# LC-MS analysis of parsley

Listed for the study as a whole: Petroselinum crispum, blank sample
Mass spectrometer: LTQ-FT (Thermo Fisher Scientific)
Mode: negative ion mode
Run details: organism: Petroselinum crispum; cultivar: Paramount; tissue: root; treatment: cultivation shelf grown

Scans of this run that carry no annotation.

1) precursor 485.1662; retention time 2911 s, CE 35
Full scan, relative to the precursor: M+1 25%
193.0197 100
234.9796 37
337.2091 34
425.1804 27
467.2719 26
173.0752 21
174.9950 16
191.0369 14
367.2408 9
449.2000 9

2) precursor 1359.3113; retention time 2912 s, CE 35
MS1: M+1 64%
635.3902 100
636.3456 71
1006.4071 26
1270.5193 12
1316.0085 9
1015.4507 7

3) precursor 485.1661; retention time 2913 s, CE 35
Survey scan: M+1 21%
193.0752 100
235.0161 44
467.2354 41
337.2849 33
174.9612 32
425.0875 25
172.8531 17
441.2427 10
187.0342 10
214.7701 8

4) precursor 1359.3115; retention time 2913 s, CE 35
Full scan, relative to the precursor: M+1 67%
1198.4310 100
1342.4910 60
620.6998 44
926.4598 42
635.3093 24
600.5078 9

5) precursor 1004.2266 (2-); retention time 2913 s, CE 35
959.4541 100
960.7670 99
864.0304 57
622.1661 36
985.6691 31
967.4332 30
327.1450 28
821.3397 27
874.1847 26
704.2729 20

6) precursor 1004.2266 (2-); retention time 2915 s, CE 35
697.0859 100
986.3987 93
753.8685 87
899.6464 69
960.3462 58
875.4800 54
1658.7225 49
857.3420 47
798.1213 45
717.4363 44

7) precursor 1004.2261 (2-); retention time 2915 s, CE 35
977.5751 100
988.7157 94
959.4204 80
985.9097 64
789.0206 62
981.4729 56
926.2257 45
494.4291 43
807.0874 42
496.2626 41

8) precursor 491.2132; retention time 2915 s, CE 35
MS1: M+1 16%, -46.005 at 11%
445.3453 100
306.2499 4

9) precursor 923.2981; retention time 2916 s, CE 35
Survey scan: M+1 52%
893.3130 100
905.3409 26
743.3858 11
713.4033 9
547.3180 5
517.3176 5

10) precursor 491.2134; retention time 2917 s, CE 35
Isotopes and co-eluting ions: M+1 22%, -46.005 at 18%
445.2704 100

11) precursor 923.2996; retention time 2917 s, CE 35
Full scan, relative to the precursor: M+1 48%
893.3572 100
905.3408 28
743.3563 10
713.3408 8
547.3578 6
517.3647 4

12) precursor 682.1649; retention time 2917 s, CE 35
638.2972 100
359.1316 84
360.2332 50
637.5114 22
545.3193 18
323.1660 6
295.2097 5
337.2272 5
664.4095 4
431.1869 4

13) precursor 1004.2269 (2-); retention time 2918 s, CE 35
977.5018 100
960.6561 61
635.0723 56
956.2380 41
828.5951 35
607.4941 35
605.3474 34
754.0514 30
974.3157 27
461.0225 27

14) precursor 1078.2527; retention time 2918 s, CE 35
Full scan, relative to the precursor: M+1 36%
1034.3596 100
881.6748 94
1046.1956 73
769.9526 70
1059.3423 63
892.1509 53
957.4530 47
1047.0278 44
1060.1890 43
538.5314 37

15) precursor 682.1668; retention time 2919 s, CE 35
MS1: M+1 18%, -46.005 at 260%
638.4327 100
637.8102 47
359.2038 45
360.2815 20
545.3267 19
313.0870 3
328.2260 3
662.9396 3
295.2031 3

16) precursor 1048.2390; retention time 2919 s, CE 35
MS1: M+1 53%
871.7124 100
1030.4519 61
564.2136 55
870.2593 34
566.3497 33
900.6118 29
924.2098 28
1029.1478 24
697.4744 24
918.5247 24

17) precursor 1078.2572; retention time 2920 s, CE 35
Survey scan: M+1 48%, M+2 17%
738.2358 100
1044.9136 65
472.3976 59
1015.3008 52
770.4450 50
912.3995 42
580.1407 41
1030.5906 40
948.4865 37
506.1605 33

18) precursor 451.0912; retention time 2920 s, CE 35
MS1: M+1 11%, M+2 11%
240.9920 100
209.0979 5

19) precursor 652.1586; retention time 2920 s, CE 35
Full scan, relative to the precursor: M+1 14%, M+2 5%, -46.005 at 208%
633.7862 100
479.1039 52
643.6278 33
554.6420 30
544.2106 24
442.3495 20
340.2205 19
587.3209 18
606.1953 17
316.0854 17

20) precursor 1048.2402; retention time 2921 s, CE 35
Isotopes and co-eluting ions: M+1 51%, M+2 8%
1030.5387 100
871.4855 69
1029.6899 66
736.4263 38
541.2244 32
742.5637 31
478.5696 28
746.0489 27
872.4706 23
932.3655 21

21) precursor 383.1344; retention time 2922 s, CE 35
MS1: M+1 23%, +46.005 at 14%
179.0485 100
164.0512 30

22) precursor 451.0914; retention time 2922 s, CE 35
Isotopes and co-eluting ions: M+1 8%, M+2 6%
240.9969 100
209.0438 4

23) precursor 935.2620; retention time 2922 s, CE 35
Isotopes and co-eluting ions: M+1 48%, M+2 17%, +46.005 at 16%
739.2241 100
545.2437 41
887.1958 14
917.1357 9
793.3071 4
563.3000 3

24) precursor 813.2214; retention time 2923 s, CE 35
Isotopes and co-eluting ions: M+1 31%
565.1830 100
769.1915 69
547.3949 59
768.5626 26
415.2876 24
725.3290 21
271.0851 19
767.3989 15
607.4600 15
587.3610 14

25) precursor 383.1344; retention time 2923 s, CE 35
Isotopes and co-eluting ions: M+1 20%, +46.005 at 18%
179.0146 100
163.9850 27

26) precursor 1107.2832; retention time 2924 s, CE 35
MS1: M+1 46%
908.9089 100
931.3922 42
944.4175 33
507.3871 32
1008.9293 21
760.8322 19
575.5342 10
963.1963 7

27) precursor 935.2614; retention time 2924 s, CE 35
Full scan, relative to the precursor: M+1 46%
739.1998 100
545.2264 46
887.1950 15
917.3210 9
793.1531 5

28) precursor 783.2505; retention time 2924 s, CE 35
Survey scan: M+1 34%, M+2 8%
695.3007 100

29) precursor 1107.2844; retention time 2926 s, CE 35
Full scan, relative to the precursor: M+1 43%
863.4515 100
919.9740 71
882.2903 68
517.7552 61
538.2723 49
931.3702 17

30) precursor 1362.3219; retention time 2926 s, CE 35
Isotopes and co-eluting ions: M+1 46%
1321.7178 100
1316.3406 74
635.5229 64
680.2205 46
982.3068 27
637.5627 21
636.4812 16
503.3553 14
1203.3359 14

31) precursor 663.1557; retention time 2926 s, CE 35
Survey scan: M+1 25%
563.2293 100
487.4365 6

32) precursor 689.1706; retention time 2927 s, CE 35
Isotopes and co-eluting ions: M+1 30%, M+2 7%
563.2488 100
545.2573 72
645.3296 11
526.5317 6
269.0972 6

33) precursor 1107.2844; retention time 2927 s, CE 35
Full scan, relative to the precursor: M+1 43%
986.4479 100
1090.5540 45
867.9788 42
801.7213 24
1064.3915 21

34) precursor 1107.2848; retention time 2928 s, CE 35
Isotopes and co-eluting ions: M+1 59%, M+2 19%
782.3600 100
563.2270 86
931.3926 56
800.1346 39
1071.9481 25

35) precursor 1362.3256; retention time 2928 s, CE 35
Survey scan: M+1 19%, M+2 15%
636.1962 100
679.8186 48
635.3552 43
681.0957 34
637.0734 13
575.4636 11
696.7663 10
678.9708 6

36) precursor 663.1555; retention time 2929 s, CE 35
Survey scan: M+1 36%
563.2175 100
347.3482 3

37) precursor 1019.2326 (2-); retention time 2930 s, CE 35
898.7957 100
1001.0752 68
975.5482 57
789.2646 43
856.4072 35
683.7236 34
966.9504 22
658.4175 9

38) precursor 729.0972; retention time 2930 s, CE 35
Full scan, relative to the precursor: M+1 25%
685.2415 100
643.2482 41

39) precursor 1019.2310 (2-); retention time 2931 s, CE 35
856.5081 100
843.5754 87
780.9941 69
363.8091 66
401.3595 34
913.5702 31
822.7258 28
937.6613 27
725.3655 22
975.3918 19

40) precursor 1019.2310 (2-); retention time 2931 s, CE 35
898.3903 100
870.3578 89
955.3914 55
877.5444 53
720.5453 50
741.6133 44
975.5793 43
915.6809 35
1000.6211 24
839.9459 24

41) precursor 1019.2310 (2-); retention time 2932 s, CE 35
832.1979 100
934.0879 54
1001.1292 51
928.3389 50
874.3204 50
644.7946 48
772.4407 38
930.4031 30
843.5918 30
798.4038 14

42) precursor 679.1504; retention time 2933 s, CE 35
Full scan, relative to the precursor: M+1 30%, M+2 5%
635.2291 100

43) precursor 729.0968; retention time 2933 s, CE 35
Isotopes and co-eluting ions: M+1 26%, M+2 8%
685.1770 100
643.1674 48
415.2029 3

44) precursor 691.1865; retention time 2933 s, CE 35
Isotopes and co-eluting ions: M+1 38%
563.2156 100
545.2528 97
269.0839 18
564.2294 9
546.2736 6
421.2292 6

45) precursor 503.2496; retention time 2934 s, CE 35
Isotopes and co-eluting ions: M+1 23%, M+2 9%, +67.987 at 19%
487.9271 100
485.0925 51
372.3433 49
423.3795 46
297.1908 30
443.2456 29
459.5020 27
165.8711 24
397.1919 23
299.2095 20

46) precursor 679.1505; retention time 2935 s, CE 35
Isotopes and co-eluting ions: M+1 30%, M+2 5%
635.2300 100

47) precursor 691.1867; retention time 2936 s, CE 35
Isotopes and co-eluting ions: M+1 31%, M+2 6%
563.2514 100
545.2534 93
269.1904 19
421.2769 7

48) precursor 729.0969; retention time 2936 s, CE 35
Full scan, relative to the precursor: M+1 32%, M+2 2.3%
686.1535 100
685.1884 55
644.2076 36
643.2316 25

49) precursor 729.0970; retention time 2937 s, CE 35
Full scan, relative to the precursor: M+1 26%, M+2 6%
686.2002 100
685.2176 59
644.1860 41
643.2216 31
415.2259 3

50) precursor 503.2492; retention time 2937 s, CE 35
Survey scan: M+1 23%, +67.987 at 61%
299.1031 100
485.3159 42
459.1980 40
327.2914 28
488.2934 21
361.6554 18
277.1352 16
371.4581 11
174.9032 11
441.2796 10

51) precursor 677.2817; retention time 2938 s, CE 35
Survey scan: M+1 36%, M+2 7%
645.3298 100
617.3482 69
659.2812 29
585.3337 20
627.3674 19
520.2905 7
601.4365 5

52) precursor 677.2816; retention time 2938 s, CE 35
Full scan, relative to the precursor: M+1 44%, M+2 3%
645.3359 100
617.3810 68
659.4031 22
585.3627 16
627.3406 13
520.2963 9
601.4055 4

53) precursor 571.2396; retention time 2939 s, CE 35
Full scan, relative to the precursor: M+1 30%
395.3395 100
553.3694 42
233.2928 32
377.3534 16
511.3072 12
491.2945 9
347.3718 4

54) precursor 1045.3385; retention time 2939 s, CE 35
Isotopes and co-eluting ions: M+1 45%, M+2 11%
1027.1750 100
738.2740 56
720.3013 38
871.3766 36
916.4087 34
306.2253 31
856.5293 25
596.2479 18
662.4972 17
1009.4473 15

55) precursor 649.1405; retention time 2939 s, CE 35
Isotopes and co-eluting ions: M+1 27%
519.2178 100
636.1939 89
599.3647 76
633.6393 75
447.3122 72
474.3658 54
448.4420 49
591.3148 39
253.0486 36
632.8574 35

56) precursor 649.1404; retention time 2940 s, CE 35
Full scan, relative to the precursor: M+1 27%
604.5549 100
517.1433 92
605.5110 54
589.4208 50
417.3534 30
473.4445 25
631.1782 23
503.1406 16
521.3486 14
620.3652 10

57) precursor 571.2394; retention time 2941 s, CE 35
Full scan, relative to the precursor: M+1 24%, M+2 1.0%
395.2570 100
553.4075 38
233.2746 36
377.3112 16
491.3035 8
511.2233 7
465.0817 4
347.2570 4

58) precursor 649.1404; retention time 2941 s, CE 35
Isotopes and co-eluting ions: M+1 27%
548.3524 100
605.4801 83
606.5796 64
608.2177 58
397.2168 47
369.3289 44
621.3026 43
412.3855 41
633.8607 41
293.2698 40

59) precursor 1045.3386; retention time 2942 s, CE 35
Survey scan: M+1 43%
738.1254 100
1027.3081 69
720.1477 43
869.2493 42
678.1639 23
306.1363 18
680.7156 17
897.9077 15
1009.4109 12
916.3342 11

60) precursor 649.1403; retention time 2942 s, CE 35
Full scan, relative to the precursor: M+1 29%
605.4686 100
589.3980 29
603.5562 23
473.4656 18
607.3599 18
604.6221 18
501.2673 9
588.3714 8
617.4396 8
606.3884 8

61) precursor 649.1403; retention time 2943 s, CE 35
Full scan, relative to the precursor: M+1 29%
561.5738 100
473.3090 92
613.5499 68
518.5685 62
608.6680 60
517.5794 52
631.3489 41
632.5110 32
474.4743 32
603.1120 31

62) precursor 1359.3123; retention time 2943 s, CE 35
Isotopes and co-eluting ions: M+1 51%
713.2486 100

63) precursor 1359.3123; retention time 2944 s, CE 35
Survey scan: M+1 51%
635.0942 100
1269.4724 54
1341.6764 34
1329.4503 15
1153.6226 12

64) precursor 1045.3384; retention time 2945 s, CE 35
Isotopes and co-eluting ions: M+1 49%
738.2395 100
739.2047 76
870.3157 43
1028.4319 42
1010.5557 39
720.2448 36
917.4286 36
306.0612 34
721.3794 33
880.3125 24

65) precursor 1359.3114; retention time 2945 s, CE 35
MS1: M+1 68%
1340.4031 100

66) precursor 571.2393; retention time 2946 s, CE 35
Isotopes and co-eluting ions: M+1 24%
395.3251 100
396.3138 81
554.2999 35
553.3765 35
233.1675 31
377.3035 16
234.2390 11
378.2769 11
511.3246 8
512.3959 7

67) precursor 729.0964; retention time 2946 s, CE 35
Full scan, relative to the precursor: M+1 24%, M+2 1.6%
687.2062 100
645.2220 37
686.2286 29
644.3318 14
685.4161 7
643.3154 4

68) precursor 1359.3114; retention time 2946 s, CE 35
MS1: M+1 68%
945.3370 100
1178.6221 93
635.5940 92
641.3325 91
1179.8701 81
636.3344 58
575.5192 45
1117.6107 27
1221.3802 23

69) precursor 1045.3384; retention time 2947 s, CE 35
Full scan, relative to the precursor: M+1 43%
738.1522 100
869.3064 31
1027.3130 31
306.1657 27
739.2880 19
1028.4358 19
916.1572 17
720.2595 17
917.1936 14
870.4296 14

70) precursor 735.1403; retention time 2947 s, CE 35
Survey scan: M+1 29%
647.1854 100
691.0938 6
690.2606 6
648.2148 4

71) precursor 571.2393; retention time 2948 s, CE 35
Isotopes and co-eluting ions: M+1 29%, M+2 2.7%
395.2617 100
396.3942 67
233.1834 43
553.3602 34
554.3830 28
234.2007 19
377.3405 17
378.2567 11
511.4183 8
491.3694 7

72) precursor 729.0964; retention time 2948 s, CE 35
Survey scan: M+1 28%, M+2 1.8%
687.1836 100
686.2789 90
645.2453 43
644.2440 28
685.4305 10
643.3198 7
713.2421 3
712.2193 3

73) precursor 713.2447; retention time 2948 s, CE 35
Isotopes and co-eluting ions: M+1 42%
337.1363 100
533.2672 48
306.0978 8
566.3232 4
551.1834 4

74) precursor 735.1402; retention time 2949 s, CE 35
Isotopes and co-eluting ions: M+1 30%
647.1826 100
691.0584 4
690.2036 3

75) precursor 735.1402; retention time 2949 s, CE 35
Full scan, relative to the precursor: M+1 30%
648.3434 100
647.5314 23
550.4347 9
692.3685 8
718.2661 5
650.3167 4

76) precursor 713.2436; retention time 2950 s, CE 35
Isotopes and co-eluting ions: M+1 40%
337.1276 100
533.3096 53
306.0929 8

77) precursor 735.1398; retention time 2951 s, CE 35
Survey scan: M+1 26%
648.2863 100
647.3052 11
692.3239 6

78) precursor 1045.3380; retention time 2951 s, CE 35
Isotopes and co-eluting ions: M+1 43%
740.2933 100
871.3370 71
1029.1101 57
738.1810 54
306.2903 42
739.6263 37
929.3250 25
1028.4314 23
917.5665 21
873.4635 17

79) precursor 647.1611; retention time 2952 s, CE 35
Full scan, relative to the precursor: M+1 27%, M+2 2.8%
587.2770 100
605.2205 52

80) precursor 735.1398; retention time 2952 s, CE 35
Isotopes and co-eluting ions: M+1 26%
649.2439 100
648.3519 15
647.2795 10
692.7897 9
719.1913 6
689.2445 6
693.5579 4
315.3037 3

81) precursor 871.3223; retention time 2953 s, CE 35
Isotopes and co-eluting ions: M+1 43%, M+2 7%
598.2935 100
742.3126 78
853.3989 70
306.1882 33
852.3290 31
564.3931 24
272.2224 23
822.3758 20
597.3444 15
741.2639 12

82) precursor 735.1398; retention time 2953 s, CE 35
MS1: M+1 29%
649.2252 100
647.1445 8
693.2524 4

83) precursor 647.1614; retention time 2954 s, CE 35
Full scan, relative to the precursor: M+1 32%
587.2411 100
605.2236 44

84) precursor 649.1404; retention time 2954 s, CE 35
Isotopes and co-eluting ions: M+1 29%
591.3862 100
609.4736 77
590.2333 50
607.5800 25
563.3611 17
589.3444 13
381.2397 9
608.4000 7
588.4888 7
633.8936 6

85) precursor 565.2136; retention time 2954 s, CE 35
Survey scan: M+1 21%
269.0707 100
270.2255 100
271.1050 97
521.3822 62
433.3098 26
339.1998 16
431.1002 16
315.1931 8
203.0018 7
505.2860 7

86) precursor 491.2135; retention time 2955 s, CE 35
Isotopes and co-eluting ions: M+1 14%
445.2657 100
473.3062 8

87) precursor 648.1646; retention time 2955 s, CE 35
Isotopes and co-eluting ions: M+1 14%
588.2539 100
587.2784 53
606.2531 51
605.2701 29

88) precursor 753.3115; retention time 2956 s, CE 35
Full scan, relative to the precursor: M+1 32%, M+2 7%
735.2594 100
717.3826 56
705.2427 46
687.3306 36
611.2747 19
657.3792 7
699.4171 6
539.3186 4
563.3669 4
509.3069 4

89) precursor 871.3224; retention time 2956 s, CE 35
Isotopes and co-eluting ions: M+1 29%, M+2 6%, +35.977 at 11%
598.1700 100
742.3426 73
853.3657 70
564.3608 30
306.1970 28
852.3604 26
272.1827 18
311.1842 17
558.4298 16
822.3262 12

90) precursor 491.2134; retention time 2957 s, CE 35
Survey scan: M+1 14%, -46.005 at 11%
445.3603 100
473.4197 8
431.2503 5
306.1120 4

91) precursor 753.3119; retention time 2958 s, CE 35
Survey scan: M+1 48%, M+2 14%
735.2589 100
717.3270 49
705.2814 46
687.3428 32
611.2342 19
657.4639 7
699.4749 5
593.3011 5
557.3716 5
509.3273 4

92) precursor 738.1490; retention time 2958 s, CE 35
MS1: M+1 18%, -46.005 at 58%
650.2462 100
648.1910 19
649.1074 11
720.1824 11
306.2130 10
620.3740 8
564.3645 6
694.1996 3

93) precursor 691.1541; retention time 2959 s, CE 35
563.3523 100
545.2510 91
269.1038 22
647.0833 14
649.2302 7
293.2055 7
561.3389 7
529.1729 6
494.2539 6
410.2781 5

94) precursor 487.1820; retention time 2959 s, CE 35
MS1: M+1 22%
427.3013 100
441.3304 83
469.3354 62
283.1883 54
175.0663 46
173.0171 43
193.0854 31
369.3532 23
282.0863 22
235.0841 21

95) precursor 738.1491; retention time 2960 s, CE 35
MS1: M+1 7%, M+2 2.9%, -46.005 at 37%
650.2521 100
648.2646 21
649.2346 17
720.2220 15
306.2441 12
564.4072 9
620.4207 9
693.8639 3

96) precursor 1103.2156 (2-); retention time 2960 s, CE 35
974.4935 100
796.1942 61
1085.2776 56
879.3541 45
956.1115 43
1073.5089 41
972.6385 38
504.2319 35
939.4308 30
1059.2277 30

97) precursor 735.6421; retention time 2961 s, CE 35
647.2034 100

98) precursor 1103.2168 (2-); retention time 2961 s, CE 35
1084.5388 100
1073.4614 85
795.6439 67
624.3868 64
809.7615 64
1072.3193 61
796.3743 58
374.9073 56
982.4860 49
844.3586 46

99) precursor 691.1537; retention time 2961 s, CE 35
545.2896 100
563.3770 91
647.3764 29
529.2503 25
616.5635 17
672.6484 17
649.4086 14
593.3801 13
546.4222 12
631.3162 11

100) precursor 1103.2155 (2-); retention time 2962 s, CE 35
796.5330 100
1060.2854 39
1085.3578 33
972.5880 30
565.4961 29
1073.2499 25
941.7512 23
965.3047 19
740.1149 17
778.0719 15

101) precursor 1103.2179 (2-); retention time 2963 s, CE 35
1085.6091 100
794.4874 36
829.5560 31
973.7708 29
1024.3745 29
1072.1510 28
1017.7344 28
982.0880 24
1059.7854 22
1050.2415 22

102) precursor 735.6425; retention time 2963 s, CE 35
647.2104 100

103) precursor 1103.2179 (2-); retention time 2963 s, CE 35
470.3519 100
796.3749 86
974.4727 77
1067.2905 53
941.2844 51
505.2250 46
1086.5276 40
973.7980 37
583.3137 34
967.6257 23

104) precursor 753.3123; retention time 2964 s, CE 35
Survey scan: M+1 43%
736.3209 100
718.3198 52
706.3148 46
688.4378 33
735.4677 31
612.2990 15
705.4277 15
717.4512 11
687.6076 10
700.4428 8

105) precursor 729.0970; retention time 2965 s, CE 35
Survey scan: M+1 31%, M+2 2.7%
685.2567 100
643.1699 41
415.2130 4
711.2749 3

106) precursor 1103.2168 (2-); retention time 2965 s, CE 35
796.6022 100
974.3269 92
956.4584 64
504.3117 40
1226.1135 36
830.3918 36
911.2305 33
975.3324 31
832.2445 28
797.2816 27

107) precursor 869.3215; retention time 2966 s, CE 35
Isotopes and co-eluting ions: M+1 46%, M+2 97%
311.0815 100
557.2451 78
509.3476 71
851.3720 27
361.2954 25
539.2973 25
821.3461 23
707.3627 22
740.3776 19
596.2635 17

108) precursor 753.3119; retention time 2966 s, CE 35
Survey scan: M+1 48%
736.3201 100
718.4169 52
706.3915 51
688.4788 31
612.3586 12
687.8240 8
735.6113 8
658.4047 8
717.6390 6
705.4092 5

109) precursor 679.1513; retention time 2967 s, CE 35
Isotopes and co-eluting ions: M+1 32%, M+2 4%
635.4337 100
632.8829 48
429.6550 47
246.8929 36
453.1378 34
646.6101 32
627.5220 29
643.5870 27
593.4593 26
500.1992 15

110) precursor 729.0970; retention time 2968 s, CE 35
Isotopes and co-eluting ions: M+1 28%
685.2570 100
643.1943 40
415.2858 6
698.4565 4
711.3824 3
459.0375 3

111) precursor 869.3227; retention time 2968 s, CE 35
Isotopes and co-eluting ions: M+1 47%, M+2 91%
311.1754 100
557.2509 81
509.3641 73
361.2855 25
707.2679 23
851.3627 23
740.3196 20
539.3494 20
562.2515 18
596.2795 17

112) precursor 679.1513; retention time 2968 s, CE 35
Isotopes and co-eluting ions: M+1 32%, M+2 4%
424.3402 100
661.2880 49
390.3975 26
550.4394 21
406.3188 19
271.9985 16
636.2018 14
306.1107 14
662.3387 14
536.3862 13

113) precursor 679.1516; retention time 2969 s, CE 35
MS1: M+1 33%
646.5774 100
635.2894 70
541.0443 53
648.6732 50
627.4293 46
608.5054 39
517.0547 28
503.3027 28
259.1426 25
483.3875 24

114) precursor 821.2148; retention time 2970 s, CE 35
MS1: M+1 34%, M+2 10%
777.2291 100

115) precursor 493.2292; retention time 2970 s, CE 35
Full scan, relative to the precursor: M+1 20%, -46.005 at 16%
447.2659 100
449.3427 4
277.1212 3

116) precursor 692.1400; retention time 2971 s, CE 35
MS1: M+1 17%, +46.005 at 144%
563.2736 100
564.3687 65
545.2549 65
546.3324 50
268.9827 28
644.9031 25
673.3777 19
647.1718 17
672.2422 15
516.4384 14

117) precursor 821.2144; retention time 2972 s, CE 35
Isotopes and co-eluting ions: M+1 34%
777.3371 100

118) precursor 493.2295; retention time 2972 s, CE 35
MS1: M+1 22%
447.3533 100
449.3480 5
474.5434 3
